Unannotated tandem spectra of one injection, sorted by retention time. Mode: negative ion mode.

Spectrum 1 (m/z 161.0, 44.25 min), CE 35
mz	rel. int.
58.9	5
75.1	2
97.0	2
112.9	12
117.8	2
125.0	30
126.1	4
128.9	7
131.0	11
133.0	5
143.0	12
161.0	100

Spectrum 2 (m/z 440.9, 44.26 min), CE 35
mz	rel. int.
161.0	14
163.0	8
218.9	100
220.0	13
221.0	87
286.9	13
288.9	5
305.0	4
372.2	4
372.9	24
393.1	4
395.0	8
396.9	5
403.1	3

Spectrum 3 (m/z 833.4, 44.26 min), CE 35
mz	rel. int.
590.0	21
599.3	100
600.3	28
653.4	4
686.2	5
730.3	4
743.6	4
764.7	7
785.6	11
787.2	16
788.0	9
800.9	3
801.8	4
815.2	3

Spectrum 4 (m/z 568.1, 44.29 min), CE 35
mz	rel. int.
207.0	22
219.0	3
304.1	13
347.9	100
348.9	4
432.7	3
498.9	6
500.8	10
520.6	4
521.9	5
523.0	5
536.1	9

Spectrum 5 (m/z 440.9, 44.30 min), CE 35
mz	rel. int.
161.0	15
162.9	9
218.8	100
220.0	23
221.0	80
286.9	21
289.0	10
370.8	5
372.1	7
372.8	20
395.0	7
396.8	9
398.0	5
423.0	5

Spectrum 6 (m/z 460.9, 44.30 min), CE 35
mz	rel. int.
160.9	4
218.9	12
393.0	6
402.8	100
403.8	21
413.8	7
414.8	7
415.8	4
416.6	4

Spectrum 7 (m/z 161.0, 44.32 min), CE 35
mz	rel. int.
59.0	2
73.0	3
89.0	4
112.9	3
125.0	70
125.8	7
131.0	7
132.7	4
161.0	100

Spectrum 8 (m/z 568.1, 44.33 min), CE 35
mz	rel. int.
207.0	12
218.8	5
304.1	19
322.7	4
347.8	100
349.0	6
500.8	7
520.8	5
521.9	5
522.8	4
536.0	7
544.4	4

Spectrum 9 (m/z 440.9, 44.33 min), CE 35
mz	rel. int.
160.9	15
162.9	8
219.0	100
219.9	23
220.9	82
221.8	3
286.8	15
288.9	11
304.0	4
371.6	9
372.8	19
373.9	4
395.0	11
396.6	11

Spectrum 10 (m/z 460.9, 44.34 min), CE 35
mz	rel. int.
161.0	5
219.0	12
392.8	4
402.8	100
403.9	14
413.7	5
414.6	6
415.9	5
416.6	5

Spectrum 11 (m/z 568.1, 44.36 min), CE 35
mz	rel. int.
207.1	24
304.1	21
347.8	100
348.9	3
498.9	6
500.2	9
501.0	5
508.7	4
521.9	4
536.1	8

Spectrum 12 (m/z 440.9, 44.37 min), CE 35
mz	rel. int.
160.9	12
162.9	7
218.9	100
219.9	12
220.8	85
221.9	4
286.9	15
289.0	7
372.1	7
372.8	19
393.4	4
394.8	8
396.6	7
397.9	3

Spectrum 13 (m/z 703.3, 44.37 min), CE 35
mz	rel. int.
460.8	7
595.2	10
596.1	3
599.2	4
627.1	17
628.2	7
639.1	4
644.7	4
655.1	5
656.2	5
659.0	7
671.0	100
672.1	33

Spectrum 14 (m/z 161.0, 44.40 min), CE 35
mz	rel. int.
72.8	3
88.8	12
91.0	5
100.8	8
113.1	12
114.8	3
115.8	4
124.9	48
126.8	6
128.8	3
130.7	10
131.3	4
143.0	24
160.9	100

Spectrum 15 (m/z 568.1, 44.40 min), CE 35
mz	rel. int.
207.0	20
304.1	13
347.8	100
500.8	11
520.8	6
521.8	6

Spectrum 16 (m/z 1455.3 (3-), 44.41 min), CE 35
mz	rel. int.
1411.8	36
1413.0	44
1415.9	33
1416.6	61
1417.5	39
1422.4	65
1423.2	45
1426.7	52
1427.6	97
1428.5	38
1429.3	37
1432.1	33
1433.2	79
1434.1	100

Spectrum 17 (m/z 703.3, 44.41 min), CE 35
mz	rel. int.
460.9	5
595.1	7
599.4	6
627.1	17
628.1	8
639.1	4
644.5	3
659.0	8
660.1	4
671.0	100
672.1	37

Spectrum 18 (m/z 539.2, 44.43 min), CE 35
mz	rel. int.
470.3	4
495.1	100

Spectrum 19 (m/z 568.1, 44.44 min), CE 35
mz	rel. int.
207.1	21
219.0	3
304.0	12
347.8	100
348.7	3
498.8	5
500.9	5
508.6	4
520.2	3
521.8	4
524.5	5
536.2	3

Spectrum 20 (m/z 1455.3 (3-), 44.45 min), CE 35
mz	rel. int.
1405.1	25
1416.5	38
1417.4	39
1418.6	27
1421.9	43
1422.8	67
1423.5	38
1426.3	54
1427.5	100
1428.5	43
1432.3	33
1433.2	68
1434.0	71
1434.7	36

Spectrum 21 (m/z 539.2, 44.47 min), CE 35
mz	rel. int.
494.0	4
495.1	100

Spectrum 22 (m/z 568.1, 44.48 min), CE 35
mz	rel. int.
207.0	19
304.1	13
347.8	100
348.9	5
498.7	4
500.7	8
520.8	4
521.8	10

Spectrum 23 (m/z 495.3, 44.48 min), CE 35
mz	rel. int.
291.1	3
404.0	7
435.1	100
436.2	21
447.8	4
453.2	44
454.3	11
477.3	4

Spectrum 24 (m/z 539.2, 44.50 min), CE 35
mz	rel. int.
495.1	100

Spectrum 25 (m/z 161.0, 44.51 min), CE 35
mz	rel. int.
72.9	5
93.3	3
98.6	3
116.0	6
117.0	4
120.9	5
124.9	54
126.1	6
126.8	5
131.0	42
132.8	2
143.0	12
144.2	4
160.9	100

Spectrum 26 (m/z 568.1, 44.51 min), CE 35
mz	rel. int.
207.1	13
219.0	5
304.1	17
347.9	100
498.7	3
500.7	8
510.5	3
521.7	6

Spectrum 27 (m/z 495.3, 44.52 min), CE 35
mz	rel. int.
404.2	5
435.1	100
436.2	19
450.4	5
453.2	45
454.2	9

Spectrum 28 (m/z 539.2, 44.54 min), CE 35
mz	rel. int.
495.1	100

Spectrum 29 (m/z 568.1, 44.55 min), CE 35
mz	rel. int.
207.0	17
218.8	6
304.0	19
322.9	3
347.2	8
347.9	100
498.8	5
500.7	8
521.7	6
522.8	5

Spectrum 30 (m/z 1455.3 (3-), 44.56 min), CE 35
mz	rel. int.
1402.1	30
1411.4	32
1415.5	34
1416.4	79
1417.4	32
1422.0	52
1422.8	48
1426.4	60
1427.1	34
1427.8	79
1428.9	36
1432.6	45
1433.6	100
1434.3	54

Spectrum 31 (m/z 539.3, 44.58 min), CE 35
mz	rel. int.
492.6	3
495.1	100
496.9	4

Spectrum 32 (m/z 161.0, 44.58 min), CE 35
mz	rel. int.
71.1	4
85.1	4
113.0	5
114.9	8
116.8	6
120.9	5
122.1	2
125.0	60
125.9	9
126.9	6
131.0	21
142.9	18
144.2	4
160.8	100

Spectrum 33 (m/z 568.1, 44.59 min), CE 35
mz	rel. int.
207.1	19
304.1	11
322.9	3
325.0	3
347.8	100
500.5	13
520.9	5
521.8	5
522.6	4

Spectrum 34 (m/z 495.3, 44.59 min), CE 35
mz	rel. int.
291.0	4
348.9	5
360.1	5
404.0	7
426.8	4
435.2	100
436.2	18
448.0	5
449.1	4
450.0	3
450.9	3
453.2	48
454.3	4

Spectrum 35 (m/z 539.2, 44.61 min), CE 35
mz	rel. int.
495.1	100
497.0	4

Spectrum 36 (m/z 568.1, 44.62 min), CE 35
mz	rel. int.
207.0	19
218.8	6
304.1	20
347.8	100
500.7	7
521.8	6

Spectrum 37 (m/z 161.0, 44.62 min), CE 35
mz	rel. int.
82.9	3
87.0	2
96.9	2
101.0	4
113.0	10
116.9	7
124.9	29
125.9	8
127.1	2
129.0	5
131.0	10
140.9	2
142.8	2
160.9	100

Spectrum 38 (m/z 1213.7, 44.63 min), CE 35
mz	rel. int.
701.7	17
711.2	14
1032.6	21
1049.3	100
1050.3	40
1052.3	24
1082.3	16
1123.5	21
1149.8	22
1166.3	26
1170.0	33
1180.4	14
1193.5	20
1194.3	24

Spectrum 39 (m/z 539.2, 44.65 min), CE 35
mz	rel. int.
495.1	100
496.9	5

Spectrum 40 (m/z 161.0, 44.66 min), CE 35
mz	rel. int.
72.9	2
88.9	8
90.1	2
96.9	5
102.0	1
113.0	8
115.0	2
115.8	4
124.9	43
127.1	3
130.0	4
132.9	7
142.9	7
160.9	100

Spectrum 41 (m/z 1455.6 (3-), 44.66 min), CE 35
mz	rel. int.
1411.6	37
1413.0	63
1415.9	55
1416.6	61
1417.4	37
1422.0	90
1423.0	95
1427.1	92
1428.1	88
1429.0	60
1432.6	82
1433.7	100
1434.4	63
1435.1	51

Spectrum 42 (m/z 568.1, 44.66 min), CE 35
mz	rel. int.
206.9	22
219.0	3
304.0	20
347.8	100
348.8	6
498.6	5
499.8	4
500.7	7
510.7	4
521.1	5
522.0	4
522.7	3

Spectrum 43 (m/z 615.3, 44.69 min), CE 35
mz	rel. int.
567.8	4
571.1	100
572.2	10

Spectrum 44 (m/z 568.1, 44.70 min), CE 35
mz	rel. int.
207.1	21
218.9	6
266.8	4
304.1	20
324.9	3
347.7	100
407.1	8
432.7	4
500.0	11
500.8	7
508.9	4
510.6	3
521.7	8
524.3	4

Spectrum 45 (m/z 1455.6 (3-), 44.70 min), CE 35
mz	rel. int.
1413.1	30
1416.3	42
1417.0	24
1417.7	26
1418.8	32
1421.8	24
1422.6	48
1423.3	30
1427.0	43
1427.9	66
1429.0	45
1432.7	38
1433.5	25
1434.3	100

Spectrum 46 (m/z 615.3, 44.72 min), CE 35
mz	rel. int.
567.7	3
571.1	100
572.0	5

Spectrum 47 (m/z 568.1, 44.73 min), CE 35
mz	rel. int.
207.1	17
218.8	5
304.1	15
325.0	3
347.9	100
349.0	4
407.1	16
498.8	4
499.9	4
500.9	3
508.9	4
511.0	4
521.9	3

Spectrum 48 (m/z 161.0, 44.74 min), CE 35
mz	rel. int.
82.8	3
88.7	2
101.1	6
113.0	6
115.1	2
116.9	2
124.9	52
126.1	2
127.0	4
131.0	6
143.0	7
144.9	2
160.9	100

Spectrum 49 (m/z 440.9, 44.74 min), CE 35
mz	rel. int.
160.8	12
163.0	6
218.9	100
219.8	19
220.9	77
222.0	4
286.9	16
288.9	12
372.9	18
384.7	5
394.7	6
395.9	4
396.9	9
397.9	6

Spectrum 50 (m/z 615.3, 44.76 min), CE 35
mz	rel. int.
571.1	100
572.2	6

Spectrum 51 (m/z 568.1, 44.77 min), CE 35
mz	rel. int.
207.1	18
304.1	17
347.8	100
407.1	20
408.1	5
500.6	12
521.6	5
524.1	3

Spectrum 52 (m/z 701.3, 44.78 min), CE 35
mz	rel. int.
461.0	4
631.8	7
636.8	5
642.7	16
643.6	3
644.8	10
653.2	9
655.0	100
656.1	17
656.9	9

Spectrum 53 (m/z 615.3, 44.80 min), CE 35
mz	rel. int.
571.1	100
572.2	4

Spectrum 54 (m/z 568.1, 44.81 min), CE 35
mz	rel. int.
207.1	26
219.0	3
304.1	15
324.9	5
347.9	100
348.9	3
407.1	58
408.2	12
499.8	3
500.7	10
508.9	4
520.5	5
521.6	7
522.7	3

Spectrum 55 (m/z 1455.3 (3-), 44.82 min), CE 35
mz	rel. int.
1412.3	34
1416.8	57
1418.8	34
1419.6	41
1422.4	58
1423.1	54
1426.1	38
1427.0	58
1427.8	86
1428.7	67
1429.6	28
1432.5	47
1433.5	85
1434.5	100

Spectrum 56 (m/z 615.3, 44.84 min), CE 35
mz	rel. int.
571.2	100
572.1	5

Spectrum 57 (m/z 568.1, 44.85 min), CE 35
mz	rel. int.
207.0	17
218.9	6
304.1	15
347.9	100
349.0	3
407.1	63
408.3	8
498.8	4
500.8	9
520.6	6
521.9	5
524.7	3

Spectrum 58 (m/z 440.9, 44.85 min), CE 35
mz	rel. int.
161.0	13
162.9	9
218.9	100
219.9	18
220.9	100
286.9	17
288.8	8
356.9	4
371.9	7
372.9	23
393.6	7
394.9	5
395.9	6
396.8	11

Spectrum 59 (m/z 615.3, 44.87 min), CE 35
mz	rel. int.
571.1	100

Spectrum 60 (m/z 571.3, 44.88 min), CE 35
mz	rel. int.
207.1	12
220.9	8
247.2	8
304.2	15
347.8	100
348.9	18
350.0	5
469.1	32
502.0	6
502.8	14
523.8	11
524.6	8
527.1	64
528.2	9

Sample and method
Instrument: Thermo Scientific LTQ FT
Repository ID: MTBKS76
